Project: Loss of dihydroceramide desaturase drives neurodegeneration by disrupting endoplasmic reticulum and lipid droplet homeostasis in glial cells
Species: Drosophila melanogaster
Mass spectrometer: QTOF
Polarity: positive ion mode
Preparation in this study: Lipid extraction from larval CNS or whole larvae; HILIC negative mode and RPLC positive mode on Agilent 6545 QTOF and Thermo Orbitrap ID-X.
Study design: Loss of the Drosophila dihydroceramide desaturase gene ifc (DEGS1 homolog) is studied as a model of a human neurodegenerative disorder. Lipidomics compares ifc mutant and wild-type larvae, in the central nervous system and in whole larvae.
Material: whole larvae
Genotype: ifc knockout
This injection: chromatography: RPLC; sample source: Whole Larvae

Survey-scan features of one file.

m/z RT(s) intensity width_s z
1262.643 62 1.8e3 6 -
1053.545 63 7.4e3 6 -
983.377 63 6.9e3 8 -
1134.664 63 6.4e3 7 -
922.099 63 6.0e3 6 -
1260.556 63 5.6e3 8 -
1296.208 63 5.5e3 8 -
1260.461 63 5.1e3 11 -
1054.903 63 4.8e3 5 2
1134.431 63 4.1e3 6 -
1386.608 63 4.0e3 11 -
1386.308 63 4.0e3 7 2
1057.552 63 3.7e3 4 -
1188.190 63 3.5e3 8 -
985.647 63 3.4e3 3 -
983.174 63 2.8e3 6 3
1296.568 63 2.6e3 8 -
1231.970 63 2.5e3 6 -
1057.830 63 2.4e3 3 -
1425.930 63 2.4e3 7 -
1055.537 63 2.3e3 5 2
1260.098 63 2.2e3 5 -
1343.878 63 2.2e3 5 -
1136.509 63 2.2e3 5 -
1342.419 63 2.0e3 4 -
1297.756 63 2.0e3 4 -
1298.205 63 1.8e3 4 -
1155.431 63 1.7e3 3 -
1426.025 63 1.6e3 2 -
1262.200 63 1.5e3 3 -
1295.663 63 1.5e3 3 -
1540.126 63 1.4e3 3 -
1053.759 63 9.1e3 6 1
158.961 63 8.6e3 40 -
1296.116 63 6.5e3 6 -
1053.474 63 6.3e3 6 2
1260.644 63 5.6e3 8 -
983.309 63 5.5e3 7 3
1296.299 63 5.2e3 9 -
1135.897 63 5.2e3 6 -
1135.975 63 4.9e3 7 -
1260.742 63 4.6e3 18 -
1296.389 63 4.6e3 6 -
922.226 63 4.4e3 7 -
1260.283 63 4.2e3 5 -
1055.331 63 4.0e3 6 -
983.766 63 4.0e3 3 -
1136.356 63 3.6e3 6 1
923.292 63 3.4e3 4 -
1188.272 63 3.3e3 7 -
1055.475 63 2.9e3 5 2
1425.627 63 2.9e3 6 -
867.800 63 2.9e3 3 -
1229.218 63 2.9e3 5 -
1056.616 63 2.8e3 4 2
867.914 63 2.8e3 2 -
1135.046 63 2.8e3 5 -
1260.909 63 2.7e3 7 -
1232.054 63 2.7e3 5 -
924.789 63 2.6e3 29 -
1229.300 63 2.5e3 5 -
1190.020 63 2.5e3 3 -
1343.970 63 2.1e3 4 -
1137.973 63 2.1e3 5 -
1298.116 63 2.0e3 5 -
1139.739 63 2.0e3 4 -
1155.672 63 1.9e3 2 -
1298.290 63 1.9e3 5 -
1247.105 63 1.5e3 3 -
1053.616 64 9.3e3 5 1
983.442 64 8.8e3 6 -
1260.372 64 5.6e3 8 -
1134.739 64 5.5e3 7 1
1136.125 64 5.3e3 7 1
1134.510 64 5.1e3 6 -
1056.117 64 5.1e3 5 1
1056.332 64 5.0e3 6 1
984.714 64 4.9e3 6 1
1296.027 64 4.9e3 11 -
1055.044 64 4.9e3 5 1
1055.185 64 4.9e3 5 1
983.243 64 4.8e3 3 3
1055.257 64 4.7e3 8 1
1137.284 64 4.6e3 7 1
1136.203 64 4.5e3 6 1
983.779 64 4.2e3 6 1
1137.511 64 4.1e3 7 1
1295.938 64 4.1e3 13 -
1137.436 64 3.9e3 7 1
1188.109 64 3.5e3 8 -
1386.510 64 3.5e3 8 -
1137.588 64 3.4e3 5 -
1295.843 64 3.3e3 6 -
1188.357 64 3.3e3 8 -
1054.042 64 3.3e3 7 -
1056.686 64 3.1e3 3 2
1425.528 64 3.1e3 8 -
1136.435 64 3.1e3 9 -
1057.842 64 3.0e3 6 -
1425.729 64 2.9e3 5 -
